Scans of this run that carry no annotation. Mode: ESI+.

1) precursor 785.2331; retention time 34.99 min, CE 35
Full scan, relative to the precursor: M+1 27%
- m/z: 287.2870; rel_int: 32
- m/z: 451.1937; rel_int: 34
- m/z: 493.0627; rel_int: 28
- m/z: 561.5984; rel_int: 29
- m/z: 605.2159; rel_int: 61
- m/z: 658.1375; rel_int: 100
- m/z: 749.0974; rel_int: 39
- m/z: 755.2792; rel_int: 50
- m/z: 765.6148; rel_int: 81
- m/z: 767.1614; rel_int: 37

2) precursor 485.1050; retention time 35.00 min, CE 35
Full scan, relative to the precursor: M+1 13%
- m/z: 191.1348; rel_int: 17
- m/z: 305.2325; rel_int: 4
- m/z: 309.1173; rel_int: 100
- m/z: 323.1646; rel_int: 4
- m/z: 466.2148; rel_int: 7

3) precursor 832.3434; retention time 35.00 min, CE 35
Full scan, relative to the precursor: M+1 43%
- m/z: 385.9816; rel_int: 16
- m/z: 535.9995; rel_int: 12
- m/z: 542.6754; rel_int: 11
- m/z: 580.4511; rel_int: 11
- m/z: 586.2930; rel_int: 23
- m/z: 648.3420; rel_int: 18
- m/z: 655.2730; rel_int: 14
- m/z: 670.3658; rel_int: 12
- m/z: 731.2899; rel_int: 21
- m/z: 814.2345; rel_int: 100

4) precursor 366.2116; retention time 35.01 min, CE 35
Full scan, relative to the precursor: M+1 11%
- m/z: 262.1238; rel_int: 26
- m/z: 277.9945; rel_int: 59
- m/z: 292.1333; rel_int: 25
- m/z: 294.7467; rel_int: 24
- m/z: 313.2886; rel_int: 53
- m/z: 319.8354; rel_int: 44
- m/z: 322.2628; rel_int: 30
- m/z: 330.2655; rel_int: 40
- m/z: 338.3592; rel_int: 24
- m/z: 348.1352; rel_int: 100

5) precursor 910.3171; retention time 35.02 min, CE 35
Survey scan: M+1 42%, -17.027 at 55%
- m/z: 641.8872; rel_int: 36
- m/z: 675.9615; rel_int: 73
- m/z: 750.1862; rel_int: 62
- m/z: 765.0790; rel_int: 76
- m/z: 860.1019; rel_int: 100
- m/z: 894.1789; rel_int: 87

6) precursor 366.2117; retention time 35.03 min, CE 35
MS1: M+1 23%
- m/z: 123.1078; rel_int: 33
- m/z: 132.9937; rel_int: 31
- m/z: 203.8612; rel_int: 36
- m/z: 234.0199; rel_int: 30
- m/z: 237.2664; rel_int: 41
- m/z: 278.0493; rel_int: 35
- m/z: 305.2348; rel_int: 38
- m/z: 313.1574; rel_int: 62
- m/z: 336.1461; rel_int: 30
- m/z: 348.1506; rel_int: 100

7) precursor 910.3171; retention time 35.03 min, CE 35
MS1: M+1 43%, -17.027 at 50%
- m/z: 275.0680; rel_int: 100
- m/z: 512.3172; rel_int: 45

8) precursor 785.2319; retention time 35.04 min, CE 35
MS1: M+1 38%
- m/z: 351.1074; rel_int: 40
- m/z: 454.0552; rel_int: 20
- m/z: 457.4414; rel_int: 28
- m/z: 524.4363; rel_int: 25
- m/z: 636.3294; rel_int: 39
- m/z: 646.4112; rel_int: 26
- m/z: 688.6382; rel_int: 25
- m/z: 758.5452; rel_int: 24
- m/z: 767.4212; rel_int: 100
- m/z: 770.7368; rel_int: 81

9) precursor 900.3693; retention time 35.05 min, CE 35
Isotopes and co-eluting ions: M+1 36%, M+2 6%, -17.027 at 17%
- m/z: 330.3603; rel_int: 61
- m/z: 408.1118; rel_int: 44
- m/z: 418.2220; rel_int: 29
- m/z: 423.9175; rel_int: 50
- m/z: 454.1511; rel_int: 100
- m/z: 492.1362; rel_int: 27
- m/z: 533.1564; rel_int: 50
- m/z: 648.2597; rel_int: 13
- m/z: 712.2202; rel_int: 41
- m/z: 882.5021; rel_int: 17

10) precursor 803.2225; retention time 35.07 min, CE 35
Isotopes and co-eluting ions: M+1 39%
- m/z: 317.0871; rel_int: 69
- m/z: 443.0626; rel_int: 6
- m/z: 479.0374; rel_int: 100
- m/z: 517.9016; rel_int: 5
- m/z: 608.3860; rel_int: 13
- m/z: 641.0439; rel_int: 100
- m/z: 641.6516; rel_int: 5
- m/z: 670.2217; rel_int: 17
- m/z: 741.8085; rel_int: 13
- m/z: 785.0613; rel_int: 7

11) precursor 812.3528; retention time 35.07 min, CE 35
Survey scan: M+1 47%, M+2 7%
- m/z: 281.0685; rel_int: 43
- m/z: 332.1887; rel_int: 44
- m/z: 362.3356; rel_int: 45
- m/z: 404.3660; rel_int: 30
- m/z: 470.7887; rel_int: 42
- m/z: 680.5018; rel_int: 30
- m/z: 683.2668; rel_int: 34
- m/z: 686.4844; rel_int: 50
- m/z: 794.0555; rel_int: 100
- m/z: 801.3467; rel_int: 39

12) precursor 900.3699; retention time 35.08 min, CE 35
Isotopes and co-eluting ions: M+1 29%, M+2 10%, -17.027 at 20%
- m/z: 270.0554; rel_int: 100
- m/z: 481.3264; rel_int: 99
- m/z: 560.2706; rel_int: 32
- m/z: 562.4407; rel_int: 46
- m/z: 652.3544; rel_int: 37
- m/z: 666.1685; rel_int: 32
- m/z: 694.4844; rel_int: 51
- m/z: 712.1342; rel_int: 49
- m/z: 722.2673; rel_int: 76
- m/z: 864.4639; rel_int: 61

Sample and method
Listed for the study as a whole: Petroselinum crispum, blank sample
Mass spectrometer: LTQ-FT (Thermo Fisher Scientific)
Sample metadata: treatment: greenhouse grown; cultivar: Paramount; organism: Petroselinum crispum; tissue: shoot
Study: LC-MS analysis of parsley
